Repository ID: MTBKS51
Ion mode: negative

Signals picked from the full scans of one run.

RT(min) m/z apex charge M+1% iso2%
13.97 314.732 1.8e1 - - -
13.98 159.872 1.8e1 - - -
13.99 135.898 1.0e1 - - -
13.99 101.929 7.1e0 - - -
14.00 195.813 2.2e1 - - -
14.00 210.823 1.3e1 - - -
14.00 128.929 1.0e1 - - -
14.01 125.928 1.0e1 - - -
14.02 486.290 1.5e1 - - -
14.03 161.868 1.4e1 - - -
14.03 467.321 1.3e1 - - -
14.03 114.934 1.3e1 - - -
14.03 127.872 9.1e0 - - -
14.04 485.293 4.7e1 - - -
14.05 136.870 3.8e1 - - -
14.05 197.808 2.4e1 - - -
14.05 173.833 1.1e1 - - -
14.07 325.183 3.4e1 - - -
14.07 293.178 1.6e1 - - -
14.07 112.985 1.1e1 - - -
14.08 134.886 5.6e1 - - -
14.09 176.831 2.2e1 - - -
14.10 199.805 2.2e1 - - -
14.10 318.732 1.8e1 - - -
14.10 473.375 6.1e0 - - -
14.10 325.188 3.3e1 - - -
14.10 199.848 1.9e1 - - -
14.11 681.547 9.1e0 - - -
14.11 125.878 9.0e0 - - -
14.11 429.284 7.1e0 - - -
14.13 713.178 1.6e1 - - -
14.14 117.927 2.7e1 - - -
14.15 195.814 2.1e1 - - -
14.15 159.870 1.2e1 - - -
14.15 140.869 1.2e1 - - -
14.15 163.864 9.1e0 - - -
14.16 134.897 2.9e1 - - -
14.16 314.738 1.6e1 - - -
14.18 183.013 8.1e0 - - -
14.19 316.738 1.6e1 - - -
14.19 171.841 6.4e0 - - -
14.20 136.874 4.6e1 - - -
14.20 197.806 2.6e1 - - -
14.20 138.870 2.3e1 - - -
14.20 137.006 2.3e1 - - -
14.20 465.341 1.9e1 - - -
14.21 887.658 1.3e1 - - -
14.21 607.275 9.1e0 - - -
14.21 411.254 1.4e1 - - -
14.22 180.868 1.9e1 - - -
14.22 606.265 1.9e1 - - -
14.22 293.179 1.7e1 - - -
14.22 199.803 1.5e1 - - -
14.22 113.925 8.4e0 - - -
14.23 100.930 4.6e1 - - -
14.23 137.009 1.8e1 - - -
14.23 118.900 1.2e1 - - -
14.25 263.168 3.2e1 1 22 -
14.26 206.828 7.8e0 - - -
14.27 160.844 2.6e1 - - -
14.27 113.925 8.4e0 - - -
14.27 162.840 2.1e1 - - -
14.27 902.701 1.0e1 - - -
14.28 409.272 1.0e1 - - -
14.31 101.932 1.4e1 - - -
14.32 180.857 2.0e1 - - -
14.32 118.928 7.4e0 - - -
14.32 137.008 1.8e1 - - -
14.32 481.326 1.5e1 - - -
14.32 127.868 1.0e1 - - -
14.32 123.903 7.0e0 - - -
14.33 467.319 1.1e1 - - -
14.34 805.601 9.1e0 - - -
14.35 163.866 1.3e1 - - -
14.36 178.864 2.0e1 - - -
14.36 208.822 1.6e1 - - -
14.36 200.856 1.2e1 - - -
14.37 102.939 1.3e1 - - -
14.37 199.811 9.7e0 - - -
14.38 486.280 1.4e1 - - -
14.38 138.868 2.7e1 - - -
14.38 114.936 1.7e1 - - -
14.38 195.815 1.4e1 - - -
14.38 118.925 1.0e1 - - -
14.38 887.723 1.0e1 - - -
14.38 218.822 8.1e0 - - -
14.40 180.866 2.4e1 - - -
14.40 182.856 1.7e1 - - -
14.41 713.494 8.9e0 - - -
14.41 194.827 7.1e0 - - -
14.42 197.810 1.8e1 - - -
14.42 159.872 1.5e1 - - -
14.43 162.841 1.2e1 - - -
14.44 316.735 2.5e1 - - -
14.44 161.871 1.8e1 - - -
14.44 326.760 1.2e1 - - -
14.44 684.509 1.1e1 - - -
14.45 208.820 1.6e1 - - -
14.45 102.923 6.1e0 - - -
14.46 263.162 3.1e1 - - -
